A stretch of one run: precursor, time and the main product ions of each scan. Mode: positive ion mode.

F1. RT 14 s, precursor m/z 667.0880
  (162.079 5)
  (288.105 7)
  (306.119 15)
  (324.044 11)
  (326.090 5)
  (343.026 7)
  (362.098 8)
  (365.101 6)
  (384.066 16)
  (385.073 5)
  (427.076 6)
  (450.167 5)
  (458.549 5)
  (463.063 6)
  (468.175 11)
  (540.004 6)
  (546.107 7)
  (577.101 7)
  (622.029 100)
  (623.030 10)
  (630.219 10)
  (648.243 8)

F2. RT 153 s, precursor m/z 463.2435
  (84.084 8)
  (101.071 5)
  (119.050 8)
  (129.103 29)
  (135.001 5)
  (136.076 100)
  (137.079 7)
  (146.093 10)
  (211.115 6)
  (215.141 14)
  (239.113 6)
  (239.151 13)
  (240.157 7)
  (257.125 9)
  (299.129 8)
  (344.236 5)

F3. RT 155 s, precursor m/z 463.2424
  (91.056 14)
  (119.048 11)
  (129.066 7)
  (129.103 19)
  (136.076 100)
  (137.079 6)
  (146.092 5)
  (147.045 5)
  (181.096 6)
  (215.141 13)
  (239.112 9)
  (239.147 6)
  (240.134 15)
  (254.122 5)
  (257.124 6)
  (292.123 5)
  (299.137 8)
  (344.243 5)

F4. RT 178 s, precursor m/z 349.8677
  (72.082 13)
  (84.082 12)
  (104.053 13)
  (110.097 4)
  (129.102 100)
  (130.105 8)
  (155.118 14)
  (158.100 5)
  (189.069 4)
  (195.111 3)
  (198.123 6)
  (201.086 6)
  (203.119 4)
  (210.160 3)
  (216.134 24)
  (217.138 3)
  (228.169 5)
  (240.134 4)
  (297.188 3)
  (315.203 6)
  (347.194 6)

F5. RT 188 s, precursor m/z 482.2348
  (70.067 34)
  (101.072 31)
  (110.072 58)
  (183.150 34)
  (199.107 28)
  (217.118 100)
  (235.118 29)
  (252.080 33)
  (296.158 22)
  (314.172 55)
  (341.150 41)
  (356.157 47)
  (363.179 35)
  (363.662 27)
  (377.130 24)
  (379.156 22)
  (419.177 37)
  (420.182 22)
  (434.181 57)
  (434.683 29)
  (443.188 22)
  (475.176 23)

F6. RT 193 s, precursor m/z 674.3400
  (130.051 3)
  (143.119 2)
  (147.076 12)
  (171.112 2)
  (227.103 2)
  (233.129 13)
  (234.133 2)
  (244.129 100)
  (245.132 13)
  (248.125 3)
  (261.125 8)
  (268.164 7)
  (407.195 6)
  (504.245 26)
  (505.247 7)
  (646.818 2)
  (674.347 2)

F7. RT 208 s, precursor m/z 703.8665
  (130.050 3)
  (147.077 14)
  (227.103 5)
  (244.129 100)
  (245.132 13)
  (294.109 3)
  (324.118 2)
  (409.723 2)
  (440.251 3)
  (580.821 13)
  (581.323 10)
  (581.820 3)
  (595.824 9)
  (596.327 9)
  (596.821 2)
  (608.305 3)
  (613.837 2)
  (638.311 2)

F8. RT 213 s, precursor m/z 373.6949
  (86.097 31)
  (110.072 100)
  (111.073 8)
  (132.102 16)
  (136.075 25)
  (138.064 5)
  (143.118 20)
  (148.075 6)
  (152.082 6)
  (166.060 7)
  (179.092 8)
  (180.075 5)
  (197.104 6)
  (207.087 9)
  (225.098 16)
  (228.124 5)
  (251.151 7)
  (290.160 23)
  (291.163 6)
  (308.170 23)
  (360.165 5)
  (367.209 5)

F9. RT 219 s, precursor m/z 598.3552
  (70.067 3)
  (86.097 4)
  (101.072 2)
  (129.103 3)
  (130.050 4)
  (147.076 23)
  (173.130 3)
  (216.099 4)
  (216.134 4)
  (227.102 7)
  (244.129 100)
  (245.132 12)
  (311.172 3)
  (329.186 2)
  (416.212 4)
  (440.250 2)
  (544.307 4)

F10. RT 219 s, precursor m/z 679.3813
  (70.067 3)
  (129.104 2)
  (147.076 19)
  (169.134 3)
  (216.134 2)
  (226.117 4)
  (227.102 6)
  (230.138 4)
  (244.129 100)
  (245.132 13)
  (327.158 2)
  (354.217 2)
  (440.249 3)
  (524.317 3)
  (530.294 2)
  (637.359 6)
  (637.859 5)
  (638.355 2)
  (643.378 2)
  (652.368 7)
  (652.868 6)
  (653.372 3)

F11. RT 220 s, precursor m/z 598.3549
  (70.067 5)
  (86.097 5)
  (101.071 4)
  (129.103 6)
  (130.051 5)
  (131.119 3)
  (147.076 24)
  (173.127 2)
  (201.123 2)
  (216.097 4)
  (216.133 4)
  (217.117 11)
  (227.104 9)
  (242.149 2)
  (244.129 100)
  (245.132 17)
  (311.170 5)
  (314.169 11)
  (329.184 3)
  (416.215 3)
  (516.730 2)
  (530.295 3)

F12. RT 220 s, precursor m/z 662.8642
  (141.065 10)
  (158.093 58)
  (159.094 5)
  (183.150 25)
  (186.087 100)
  (187.091 9)
  (211.144 18)
  (226.118 13)
  (244.128 10)
  (245.114 8)
  (257.159 6)
  (267.147 6)
  (268.129 13)
  (285.155 57)
  (286.158 12)
  (312.190 16)
  (313.193 5)
  (415.722 6)
  (520.787 29)
  (521.286 14)
  (531.293 5)
  (622.029 27)

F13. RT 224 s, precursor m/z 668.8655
  (86.097 17)
  (102.053 6)
  (130.049 8)
  (133.061 7)
  (136.075 12)
  (147.075 18)
  (157.133 22)
  (181.097 8)
  (185.165 13)
  (199.105 9)
  (213.160 6)
  (216.099 6)
  (217.119 71)
  (218.121 9)
  (246.146 7)
  (261.124 6)
  (274.102 7)
  (311.173 7)
  (622.028 100)
  (623.030 12)
  (640.363 9)
  (640.851 8)

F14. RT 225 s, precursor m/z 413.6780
  (86.097 35)
  (110.071 100)
  (132.102 37)
  (136.075 23)
  (143.117 22)
  (148.076 15)
  (166.062 8)
  (179.092 23)
  (188.071 11)
  (207.087 37)
  (224.115 11)
  (228.123 9)
  (234.123 8)
  (251.148 11)
  (257.137 9)
  (285.148 12)
  (290.163 20)
  (291.162 8)
  (308.172 17)
  (342.156 26)
  (352.141 8)
  (377.193 19)

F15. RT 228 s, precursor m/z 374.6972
  (70.066 3)
  (84.047 5)
  (86.098 8)
  (119.047 3)
  (132.101 8)
  (136.076 100)
  (137.079 7)
  (147.042 9)
  (169.134 6)
  (181.097 30)
  (182.102 4)
  (202.089 3)
  (209.091 3)
  (227.103 11)
  (241.083 3)
  (258.079 4)
  (258.107 3)
  (259.108 3)
  (275.104 7)
  (292.128 19)
  (293.134 4)
  (338.139 3)

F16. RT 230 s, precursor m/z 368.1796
  (86.099 5)
  (93.044 4)
  (104.053 5)
  (110.072 100)
  (111.075 12)
  (120.080 46)
  (133.031 10)
  (150.059 14)
  (162.102 8)
  (166.061 20)
  (207.124 53)
  (208.127 9)
  (217.110 17)
  (223.155 6)
  (235.118 60)
  (236.121 11)
  (290.151 6)
  (320.174 5)
  (326.173 7)
  (336.159 5)
  (354.166 51)
  (355.165 10)

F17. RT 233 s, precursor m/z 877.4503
  (173.128 20)
  (187.144 19)
  (201.124 43)
  (215.139 30)
  (247.130 23)
  (284.160 69)
  (302.171 100)
  (316.150 21)
  (330.165 18)
  (397.244 56)
  (415.254 41)
  (431.214 38)
  (463.203 32)
  (498.292 34)
  (516.302 37)
  (613.318 34)
  (631.327 71)
  (632.332 23)
  (712.387 42)
  (730.397 65)
  (731.398 27)
  (877.449 85)

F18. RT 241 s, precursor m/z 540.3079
  (70.067 10)
  (86.098 11)
  (141.102 11)
  (155.118 24)
  (183.113 16)
  (183.149 11)
  (200.139 71)
  (201.143 9)
  (211.144 8)
  (215.139 100)
  (216.142 13)
  (228.134 10)
  (230.113 7)
  (294.181 7)
  (308.197 15)
  (312.192 8)
  (316.186 6)
  (391.233 10)
  (409.243 17)
  (426.271 8)
  (519.295 7)
  (537.302 13)

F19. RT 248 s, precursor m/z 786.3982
  (120.081 8)
  (129.102 15)
  (132.077 25)
  (136.076 10)
  (187.108 18)
  (215.115 7)
  (217.134 9)
  (226.083 20)
  (233.129 21)
  (235.144 7)
  (243.109 100)
  (244.127 28)
  (245.128 8)
  (261.124 30)
  (315.203 7)
  (373.152 11)
  (390.178 72)
  (391.180 16)
  (424.188 22)
  (495.224 16)
  (503.262 15)
  (623.319 14)

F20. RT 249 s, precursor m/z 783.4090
  (120.081 10)
  (129.102 12)
  (132.077 23)
  (136.076 13)
  (187.108 15)
  (217.133 12)
  (226.083 19)
  (233.128 18)
  (235.144 10)
  (243.109 100)
  (244.128 38)
  (245.130 15)
  (261.123 32)
  (373.151 11)
  (390.178 69)
  (391.180 13)
  (424.187 21)
  (495.224 16)
  (503.263 13)
  (623.320 16)
  (652.343 9)
  (652.846 9)

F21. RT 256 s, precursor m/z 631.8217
  (133.062 6)
  (155.081 8)
  (180.106 6)
  (183.150 7)
  (213.088 15)
  (216.124 7)
  (217.135 7)
  (230.114 100)
  (231.117 12)
  (245.130 11)
  (337.222 23)
  (341.152 9)
  (343.164 10)
  (361.184 7)
  (365.217 8)
  (371.160 12)
  (389.173 7)
  (399.204 11)
  (581.344 8)
  (585.276 5)
  (609.336 11)
  (610.350 6)

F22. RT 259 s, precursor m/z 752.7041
  (120.081 6)
  (147.077 16)
  (195.111 6)
  (244.132 49)
  (245.132 11)
  (274.124 6)
  (278.151 8)
  (296.162 9)
  (341.184 100)
  (342.188 19)
  (367.235 6)
  (377.222 7)
  (395.228 10)
  (461.218 6)
  (516.731 10)
  (517.237 6)
  (526.267 6)
  (542.221 6)
  (621.799 11)
  (622.299 8)
  (622.805 6)
  (670.282 12)

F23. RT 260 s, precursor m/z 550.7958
  (70.067 13)
  (133.063 11)
  (136.077 32)
  (137.080 5)
  (155.082 26)
  (183.152 22)
  (203.121 5)
  (213.088 20)
  (217.136 22)
  (230.115 100)
  (231.119 11)
  (235.145 19)
  (240.173 9)
  (245.128 19)
  (252.136 17)
  (263.139 13)
  (337.224 46)
  (338.228 11)
  (365.221 26)
  (366.222 8)
  (399.204 13)
  (496.257 5)

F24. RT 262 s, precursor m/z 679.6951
  (70.069 8)
  (84.083 9)
  (86.100 7)
  (120.083 100)
  (121.084 10)
  (129.103 21)
  (132.102 10)
  (136.076 8)
  (181.100 11)
  (191.119 14)
  (216.135 11)
  (217.134 12)
  (219.114 9)
  (245.127 11)
  (246.137 7)
  (279.172 22)
  (280.173 14)
  (315.210 11)
  (339.207 9)
  (377.224 9)
  (674.834 8)
  (675.341 11)

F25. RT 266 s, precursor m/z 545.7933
  (84.047 11)
  (86.098 13)
  (101.073 14)
  (120.082 100)
  (130.051 30)
  (147.078 45)
  (197.130 11)
  (202.094 12)
  (211.146 13)
  (254.117 11)
  (255.113 13)
  (260.163 12)
  (263.140 21)
  (272.134 23)
  (279.174 16)
  (293.163 17)
  (359.175 11)
  (360.192 16)
  (371.192 12)
  (377.184 17)
  (403.179 48)
  (404.184 11)

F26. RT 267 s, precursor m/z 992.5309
  (129.103 68)
  (157.134 30)
  (185.131 36)
  (187.109 74)
  (200.142 33)
  (261.124 38)
  (298.216 32)
  (315.206 45)
  (357.157 35)
  (363.204 29)
  (386.244 34)
  (424.188 40)
  (495.230 44)
  (549.305 31)
  (623.324 62)
  (637.336 30)
  (784.400 38)
  (801.429 39)
  (809.425 54)
  (883.439 34)
  (914.516 32)
  (992.533 100)

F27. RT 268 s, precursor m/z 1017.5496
  (231.117 5)
  (245.129 2)
  (323.172 7)
  (378.187 4)
  (404.169 4)
  (410.209 4)
  (470.246 2)
  (475.242 4)
  (491.265 4)
  (509.278 6)
  (543.320 5)
  (544.320 2)
  (640.371 100)
  (641.375 34)
  (642.377 6)
  (656.342 2)
  (700.358 4)
  (787.439 14)
  (788.442 8)
  (886.456 9)
  (887.458 5)
  (1017.551 42)

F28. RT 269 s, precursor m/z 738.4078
  (226.157 29)
  (231.173 85)
  (263.141 100)
  (395.208 47)
  (410.214 40)
  (410.717 23)
  (441.312 39)
  (443.736 40)
  (458.742 38)
  (459.245 26)
  (500.277 60)
  (500.781 38)
  (501.280 23)
  (515.283 48)
  (515.788 28)
  (556.821 32)
  (571.827 24)
  (615.362 36)
  (615.862 54)
  (630.364 52)
  (630.866 49)
  (631.370 24)

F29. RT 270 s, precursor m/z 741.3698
  (211.147 31)
  (226.158 30)
  (231.173 91)
  (233.100 30)
  (263.142 100)
  (395.211 50)
  (410.217 48)
  (410.713 34)
  (441.308 29)
  (443.736 54)
  (458.741 55)
  (459.245 34)
  (500.279 53)
  (500.779 42)
  (501.286 31)
  (515.284 49)
  (515.786 29)
  (556.822 34)
  (615.359 58)
  (615.865 47)
  (630.368 66)
  (630.868 62)

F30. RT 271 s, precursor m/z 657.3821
  (86.098 46)
  (183.151 43)
  (211.145 49)
  (231.173 100)
  (381.214 33)
  (395.209 70)
  (395.712 36)
  (396.217 37)
  (404.730 33)
  (410.216 58)
  (419.221 72)
  (419.722 39)
  (443.737 43)
  (458.741 41)
  (467.747 42)
  (500.278 53)
  (500.780 41)
  (515.284 49)
  (515.786 35)
  (524.289 38)
  (524.793 36)
  (615.359 34)

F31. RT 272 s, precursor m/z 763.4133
  (147.078 20)
  (183.151 7)
  (184.075 37)
  (217.132 9)
  (227.099 4)
  (231.171 5)
  (244.132 100)
  (245.132 19)
  (269.110 5)
  (281.128 5)
  (337.229 13)
  (365.222 15)
  (366.223 5)
  (392.199 5)
  (404.730 14)
  (405.235 5)
  (576.353 6)
  (576.858 4)
  (609.350 8)
  (655.344 5)
  (663.353 6)
  (760.588 5)

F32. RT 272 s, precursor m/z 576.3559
  (70.068 14)
  (86.098 30)
  (127.088 9)
  (155.083 21)
  (183.151 29)
  (211.146 18)
  (231.173 39)
  (331.196 13)
  (342.207 35)
  (342.708 15)
  (356.204 17)
  (390.734 53)
  (391.235 25)
  (404.731 100)
  (405.232 55)
  (405.734 13)
  (410.255 19)
  (447.276 24)
  (447.778 15)
  (461.274 21)
  (461.775 12)
  (467.278 13)

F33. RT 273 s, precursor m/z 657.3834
  (86.098 51)
  (183.151 52)
  (211.147 38)
  (231.173 100)
  (395.211 55)
  (395.711 36)
  (396.218 26)
  (404.730 30)
  (405.227 32)
  (410.214 37)
  (419.219 69)
  (419.722 38)
  (441.312 27)
  (443.737 44)
  (458.744 44)
  (467.748 42)
  (500.278 43)
  (500.781 30)
  (515.281 31)
  (524.289 34)
  (524.793 32)
  (630.871 27)

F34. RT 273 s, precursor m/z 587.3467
  (127.089 4)
  (155.084 8)
  (159.116 3)
  (216.124 3)
  (231.175 3)
  (323.177 4)
  (329.154 3)
  (344.684 3)
  (357.151 3)
  (392.196 5)
  (410.209 4)
  (458.270 6)
  (458.769 3)
  (481.269 4)
  (481.769 4)
  (486.208 3)
  (514.812 5)
  (515.304 2)
  (537.812 22)
  (538.314 16)
  (538.813 4)
  (587.346 100)

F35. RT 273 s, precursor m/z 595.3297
  (457.736 18)
  (458.238 12)
  (466.251 10)
  (466.754 5)
  (480.742 7)
  (501.776 4)
  (514.283 8)
  (514.782 4)
  (522.797 6)
  (523.297 4)
  (537.283 10)
  (537.781 10)
  (545.794 10)
  (546.298 4)
  (548.803 7)
  (565.316 5)
  (565.808 5)
  (574.824 4)
  (586.815 27)
  (587.316 16)
  (587.822 8)
  (595.329 100)

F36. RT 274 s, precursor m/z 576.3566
  (70.068 18)
  (86.098 32)
  (155.083 23)
  (183.151 34)
  (211.146 19)
  (231.173 39)
  (313.696 11)
  (331.196 13)
  (342.207 39)
  (342.708 17)
  (356.204 18)
  (390.734 51)
  (391.236 27)
  (404.731 100)
  (405.233 53)
  (405.734 14)
  (410.255 21)
  (447.276 23)
  (447.778 14)
  (461.274 19)
  (461.775 12)
  (467.278 13)

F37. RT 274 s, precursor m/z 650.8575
  (133.063 6)
  (136.077 6)
  (155.084 8)
  (173.130 19)
  (183.151 13)
  (201.125 38)
  (213.089 11)
  (217.135 8)
  (230.116 100)
  (231.119 13)
  (245.132 7)
  (252.137 9)
  (300.194 26)
  (301.199 5)
  (337.227 33)
  (338.230 7)
  (365.222 25)
  (366.226 6)
  (399.206 7)
  (581.351 6)
  (594.330 16)
  (609.345 10)

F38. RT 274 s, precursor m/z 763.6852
  (86.098 19)
  (101.074 17)
  (120.083 100)
  (129.104 28)
  (184.075 61)
  (216.101 20)
  (216.135 20)
  (226.122 35)
  (233.169 19)
  (245.187 34)
  (354.221 23)
  (425.254 16)
  (524.325 16)
  (530.297 31)
  (632.381 26)
  (632.876 23)
  (643.383 34)
  (681.915 25)
  (682.417 30)
  (750.748 17)
  (751.082 35)
  (751.415 21)

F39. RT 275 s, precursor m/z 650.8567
  (70.068 7)
  (133.062 6)
  (136.077 7)
  (155.084 14)
  (173.130 26)
  (183.151 13)
  (201.126 40)
  (213.089 10)
  (217.136 9)
  (230.117 100)
  (231.119 13)
  (245.131 8)
  (252.138 10)
  (300.195 25)
  (337.228 25)
  (338.227 5)
  (365.223 25)
  (366.226 6)
  (399.208 7)
  (426.183 6)
  (594.331 11)
  (609.345 8)

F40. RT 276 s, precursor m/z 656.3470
  (101.073 25)
  (130.068 22)
  (132.103 8)
  (183.115 9)
  (200.142 7)
  (229.157 18)
  (230.118 9)
  (231.172 5)
  (270.126 33)
  (271.128 7)
  (280.111 7)
  (297.123 32)
  (298.122 54)
  (299.128 11)
  (309.125 7)
  (315.149 21)
  (341.225 7)
  (398.186 10)
  (426.182 100)
  (427.187 25)
  (497.256 6)
  (525.252 14)

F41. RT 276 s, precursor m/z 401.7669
  (70.067 11)
  (86.098 8)
  (110.073 50)
  (166.064 41)
  (178.135 11)
  (183.151 15)
  (211.146 6)
  (223.159 47)
  (229.156 34)
  (233.142 13)
  (234.127 32)
  (235.130 6)
  (251.153 100)
  (252.157 18)
  (261.139 15)
  (262.140 5)
  (279.147 14)
  (346.229 5)
  (364.237 48)
  (365.242 9)
  (376.206 20)
  (377.208 8)

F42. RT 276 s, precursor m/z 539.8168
  (70.068 9)
  (86.098 8)
  (110.073 19)
  (183.153 8)
  (223.156 8)
  (229.157 100)
  (230.160 18)
  (251.150 8)
  (278.153 4)
  (306.150 8)
  (308.164 7)
  (326.175 15)
  (327.178 5)
  (336.157 14)
  (337.164 6)
  (354.169 11)
  (365.197 7)
  (443.208 12)
  (445.225 6)
  (473.219 15)
  (474.224 4)
  (491.230 13)

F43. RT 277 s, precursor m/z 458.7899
  (70.067 20)
  (86.099 6)
  (110.073 65)
  (138.070 7)
  (183.151 7)
  (200.141 11)
  (223.158 22)
  (229.157 86)
  (230.160 10)
  (233.143 17)
  (251.153 25)
  (261.137 10)
  (279.148 10)
  (325.193 6)
  (330.160 9)
  (347.186 37)
  (348.181 11)
  (365.198 100)
  (366.201 22)
  (376.204 6)
  (392.233 7)
  (450.288 6)

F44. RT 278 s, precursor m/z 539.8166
  (70.068 9)
  (110.073 22)
  (159.094 4)
  (183.151 5)
  (223.158 7)
  (229.157 100)
  (230.160 17)
  (251.155 9)
  (278.154 6)
  (279.150 7)
  (306.146 8)
  (308.164 8)
  (326.173 9)
  (336.158 16)
  (354.170 10)
  (365.199 5)
  (443.209 11)
  (445.227 6)
  (473.220 14)
  (474.223 5)
  (491.232 13)
  (492.234 5)

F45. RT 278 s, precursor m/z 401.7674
  (70.066 11)
  (86.101 5)
  (110.072 32)
  (138.070 8)
  (166.063 45)
  (178.137 12)
  (223.157 34)
  (229.158 26)
  (233.144 7)
  (234.126 45)
  (251.152 81)
  (252.155 12)
  (261.137 13)
  (279.149 15)
  (319.211 8)
  (364.239 54)
  (365.242 9)
  (376.201 21)
  (377.210 7)
  (400.222 100)

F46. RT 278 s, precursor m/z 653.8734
  (110.073 15)
  (183.152 7)
  (216.125 7)
  (229.158 100)
  (230.162 12)
  (322.168 5)
  (336.166 10)
  (346.179 5)
  (351.171 5)
  (360.177 9)
  (392.708 8)
  (407.712 7)
  (416.717 7)
  (421.178 6)
  (451.185 10)
  (469.198 6)
  (497.777 5)
  (534.260 6)
  (564.280 5)
  (611.852 6)
  (612.349 7)
  (626.858 9)

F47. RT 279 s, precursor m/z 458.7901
  (70.068 20)
  (86.098 7)
  (110.073 78)
  (138.069 7)
  (183.152 8)
  (200.141 13)
  (223.158 22)
  (229.157 82)
  (230.160 10)
  (233.142 20)
  (251.154 27)
  (261.138 11)
  (279.149 10)
  (321.208 5)
  (330.159 10)
  (347.187 40)
  (348.177 12)
  (365.197 100)
  (366.200 21)
  (374.225 6)
  (392.233 6)
  (450.287 5)

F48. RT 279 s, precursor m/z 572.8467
  (70.068 7)
  (110.073 16)
  (164.120 3)
  (183.152 5)
  (200.142 3)
  (201.126 9)
  (211.148 3)
  (223.156 6)
  (229.125 15)
  (229.158 100)
  (230.162 14)
  (244.097 3)
  (251.154 9)
  (343.166 20)
  (365.198 8)
  (428.258 4)
  (456.249 6)
  (478.290 3)
  (494.244 4)
  (548.288 4)
  (565.317 18)
  (566.317 7)

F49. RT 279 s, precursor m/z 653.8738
  (70.068 7)
  (110.074 18)
  (183.153 11)
  (211.151 6)
  (229.158 100)
  (230.163 19)
  (231.098 7)
  (251.154 7)
  (336.166 7)
  (337.170 7)
  (351.171 6)
  (360.174 12)
  (392.709 11)
  (416.717 7)
  (421.180 7)
  (451.188 12)
  (469.200 10)
  (534.261 8)
  (564.273 15)
  (611.849 9)
  (612.357 7)
  (626.861 12)

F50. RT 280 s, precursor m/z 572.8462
  (70.067 12)
  (110.073 24)
  (164.121 6)
  (183.152 8)
  (201.126 11)
  (223.158 11)
  (229.126 19)
  (229.157 100)
  (230.160 14)
  (244.091 4)
  (244.133 9)
  (251.154 13)
  (281.126 4)
  (343.168 24)
  (344.169 5)
  (365.199 11)
  (428.259 6)
  (456.249 7)
  (478.285 6)
  (548.285 4)
  (565.315 18)
  (566.318 5)

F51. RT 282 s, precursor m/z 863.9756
  (147.078 14)
  (173.131 3)
  (201.126 9)
  (227.106 4)
  (244.132 100)
  (245.135 15)
  (281.128 3)
  (299.139 4)
  (300.196 13)
  (301.198 2)
  (337.228 7)
  (365.223 8)
  (412.225 3)
  (463.261 4)
  (609.346 5)
  (655.349 4)
  (707.384 2)
  (776.439 4)

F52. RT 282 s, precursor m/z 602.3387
  (86.098 26)
  (101.073 15)
  (120.083 100)
  (121.086 10)
  (132.103 9)
  (191.121 8)
  (233.168 15)
  (245.189 35)
  (251.122 9)
  (261.163 9)
  (272.138 16)
  (293.166 31)
  (307.163 19)
  (307.667 8)
  (315.676 8)
  (371.194 63)
  (371.695 24)
  (403.181 51)
  (404.183 10)
  (406.713 41)
  (407.214 25)
  (585.324 22)

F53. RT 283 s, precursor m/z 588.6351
  (86.098 9)
  (136.078 28)
  (147.078 15)
  (173.131 100)
  (174.132 8)
  (201.125 51)
  (217.133 8)
  (227.103 9)
  (235.146 13)
  (244.132 27)
  (300.196 9)
  (458.218 8)
  (459.218 17)
  (459.714 7)
  (515.758 13)
  (517.254 8)
  (529.263 9)
  (529.767 9)
  (530.261 8)
  (540.753 8)
  (541.276 13)
  (541.776 7)

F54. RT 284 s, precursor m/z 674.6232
  (70.068 24)
  (86.099 14)
  (110.074 40)
  (183.152 39)
  (211.147 28)
  (217.122 94)
  (223.158 18)
  (235.122 19)
  (251.154 23)
  (266.130 13)
  (296.165 14)
  (314.176 98)
  (315.178 16)
  (324.235 13)
  (347.187 20)
  (363.182 19)
  (365.198 100)
  (366.201 19)
  (393.242 29)
  (478.285 61)
  (479.288 18)
  (575.338 14)

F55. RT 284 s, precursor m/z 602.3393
  (86.099 43)
  (101.074 22)
  (120.083 100)
  (130.052 46)
  (147.079 97)
  (183.151 31)
  (211.148 32)
  (234.128 24)
  (245.189 34)
  (260.166 46)
  (293.167 38)
  (359.175 27)
  (371.194 60)
  (371.696 17)
  (377.190 20)
  (403.181 54)
  (406.714 32)
  (407.215 23)
  (442.251 20)
  (472.261 24)
  (490.276 19)
  (585.326 24)

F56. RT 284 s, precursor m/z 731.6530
  (110.073 23)
  (183.152 21)
  (201.126 13)
  (211.146 16)
  (217.121 59)
  (229.122 11)
  (235.124 10)
  (251.154 9)
  (266.128 9)
  (296.165 9)
  (314.176 100)
  (315.178 15)
  (343.166 16)
  (353.703 11)
  (363.181 11)
  (365.198 9)
  (458.772 9)
  (507.299 10)
  (565.313 16)
  (593.312 22)
  (706.399 31)
  (707.400 15)

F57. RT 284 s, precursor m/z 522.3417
  (70.068 6)
  (86.099 15)
  (110.074 11)
  (130.052 58)
  (147.079 73)
  (148.082 6)
  (166.064 19)
  (183.152 31)
  (211.148 43)
  (223.159 19)
  (234.127 20)
  (251.154 100)
  (252.157 16)
  (260.165 25)
  (261.140 7)
  (308.200 11)
  (324.234 15)
  (364.239 79)
  (365.244 18)
  (376.202 33)
  (421.286 15)
  (461.291 9)

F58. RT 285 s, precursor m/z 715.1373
  (70.068 21)
  (86.099 14)
  (110.075 19)
  (133.089 13)
  (183.151 35)
  (211.148 29)
  (217.121 66)
  (229.157 34)
  (251.155 15)
  (266.128 14)
  (314.178 100)
  (315.180 21)
  (326.172 12)
  (336.155 12)
  (443.211 18)
  (473.219 22)
  (491.233 17)
  (556.294 13)
  (577.528 26)
  (578.529 15)
  (586.305 15)
  (604.320 24)

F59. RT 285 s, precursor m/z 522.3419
  (70.068 8)
  (86.099 15)
  (110.074 13)
  (130.052 51)
  (147.079 78)
  (166.063 21)
  (183.152 32)
  (211.148 45)
  (223.159 26)
  (234.128 25)
  (251.154 100)
  (252.156 18)
  (260.163 23)
  (279.150 8)
  (308.202 12)
  (324.233 14)
  (364.239 86)
  (365.242 19)
  (376.204 28)
  (377.210 7)
  (421.287 10)
  (461.294 9)

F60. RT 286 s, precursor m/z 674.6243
  (70.068 11)
  (86.098 12)
  (110.074 35)
  (183.152 34)
  (211.147 28)
  (217.121 77)
  (223.160 16)
  (251.155 20)
  (266.131 11)
  (296.163 16)
  (314.176 92)
  (315.178 19)
  (324.234 11)
  (347.187 21)
  (363.184 17)
  (365.198 100)
  (366.202 21)
  (393.242 24)
  (393.744 15)
  (478.285 62)
  (479.285 14)
  (575.338 14)

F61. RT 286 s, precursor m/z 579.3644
  (86.099 11)
  (110.073 23)
  (130.052 44)
  (147.079 77)
  (183.152 18)
  (211.148 22)
  (223.158 9)
  (251.155 13)
  (260.165 32)
  (324.233 7)
  (347.188 21)
  (348.179 7)
  (365.199 100)
  (366.202 19)
  (393.243 22)
  (393.744 9)
  (450.290 7)
  (470.304 9)
  (478.284 53)
  (479.288 15)
  (489.291 7)
  (575.340 10)

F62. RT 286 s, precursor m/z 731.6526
  (110.073 19)
  (133.086 18)
  (159.095 10)
  (177.115 13)
  (183.153 21)
  (184.076 20)
  (201.128 16)
  (211.148 20)
  (217.121 72)
  (218.129 10)
  (251.155 10)
  (296.165 11)
  (314.175 100)
  (315.180 21)
  (343.167 25)
  (365.197 13)
  (444.774 13)
  (507.307 11)
  (507.801 12)
  (565.317 13)
  (593.309 23)
  (706.401 34)

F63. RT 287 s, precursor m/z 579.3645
  (70.068 6)
  (86.099 13)
  (110.073 26)
  (130.052 48)
  (147.079 74)
  (183.152 18)
  (211.147 20)
  (223.159 10)
  (251.154 15)
  (260.165 26)
  (324.235 6)
  (347.187 24)
  (365.199 100)
  (366.202 20)
  (392.233 6)
  (393.243 16)
  (393.745 8)
  (450.289 8)
  (470.304 7)
  (478.284 52)
  (479.288 13)
  (575.339 11)

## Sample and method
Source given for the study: food fermentation metagenome
Mass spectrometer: maXis
Extract: ethanol
Method: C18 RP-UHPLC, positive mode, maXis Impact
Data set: GFOP - Food - Plate6 chocolate tea egg
